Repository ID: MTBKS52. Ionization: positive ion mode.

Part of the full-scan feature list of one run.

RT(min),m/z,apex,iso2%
0.11,128.958,3.9e1,-
0.11,185.991,2.3e1,-
0.15,128.953,3.2e1,-
0.16,117.940,2.3e1,-
0.17,145.933,1.9e1,-
0.18,114.980,1.0e1,-
0.19,155.006,4.0e1,-
0.20,158.968,5.2e1,-
0.20,142.964,2.5e1,-
0.28,143.965,3.1e1,-
0.28,258.887,1.8e1,-
0.31,140.965,1.3e1,-
0.32,182.970,1.2e1,-
0.35,113.968,6.4e1,-
0.35,130.970,3.8e1,-
0.36,117.937,1.9e1,-
0.36,185.987,2.0e1,-
0.37,155.009,3.3e1,-
0.43,142.966,2.4e1,-
0.44,118.951,1.1e1,-
0.45,135.950,1.9e1,-
0.45,118.943,1.2e1,-
0.46,158.965,6.1e1,-
0.46,155.005,3.1e1,-
0.47,130.974,2.4e1,-
0.47,117.940,2.0e1,-
0.48,145.936,2.3e1,-
0.48,201.017,1.7e1,-
0.48,182.966,1.5e1,-
0.49,139.968,2.2e1,-
0.49,114.963,1.3e1,-
0.50,128.956,2.7e1,-
0.52,113.970,5.6e1,-
0.52,143.966,2.8e1,-
0.53,158.967,5.4e1,-
0.55,118.948,1.6e1,-
0.57,117.934,1.7e1,-
0.57,118.951,1.2e1,-
0.59,155.008,3.9e1,-
0.60,130.971,3.1e1,-
0.61,128.959,2.7e1,-
0.61,102.094,1.8e1,-
0.62,158.970,4.1e1,-
0.62,160.991,1.0e1,-
0.63,143.963,2.9e1,-
0.63,185.989,1.7e1,-
0.64,201.011,1.5e1,-
0.65,135.949,1.9e1,-
0.67,112.115,1.5e1,-
0.70,171.071,5.8e1,-
0.70,484.851,2.5e1,-
0.70,156.019,2.3e1,-
0.71,582.894,6.5e1,-
0.71,105.007,4.3e1,-
0.71,482.859,3.6e1,-
0.71,984.810,3.5e1,-
0.71,869.335,2.8e1,-
0.71,855.833,2.4e1,-
0.71,355.939,1.4e1,-
0.72,100.028,6.3e1,-
0.72,557.864,6.0e1,-
0.72,585.889,5.3e1,-
0.72,752.859,5.3e1,-
0.72,784.827,5.1e1,-
0.72,483.863,5.0e1,-
0.72,261.035,4.6e1,-
0.72,866.843,3.3e1,-
0.72,786.817,3.2e1,-
0.72,957.830,3.1e1,-
0.72,898.812,2.7e1,-
0.72,616.858,2.6e1,-
0.72,913.809,2.5e1,-
0.72,232.931,2.3e1,-
0.73,112.974,6.1e1,-
0.73,110.313,5.4e1,-
0.73,698.876,4.6e1,-
0.73,468.917,3.8e1,-
0.73,899.814,3.8e1,-
0.73,152.044,3.6e1,-
0.73,116.992,3.2e1,-
0.73,928.799,3.1e1,-
0.73,843.833,3.1e1,-
0.73,149.957,3.0e1,-
0.73,190.104,1.5e1,-
0.73,149.051,1.1e1,-
0.74,725.877,3.9e1,-
0.74,368.879,3.4e1,-
0.74,538.887,3.0e1,-
0.74,218.991,1.9e1,-
0.74,153.953,1.3e1,-
0.74,925.819,1.9e1,-
0.77,102.058,3.9e1,-
0.84,116.038,6.0e1,-
0.90,159.057,5.6e1,-
0.91,446.195,5.3e1,-
0.92,448.173,5.4e1,-
0.92,106.054,3.0e1,-
0.93,1006.816,5.2e1,-
0.93,337.097,4.6e1,-
0.93,679.208,4.4e1,-
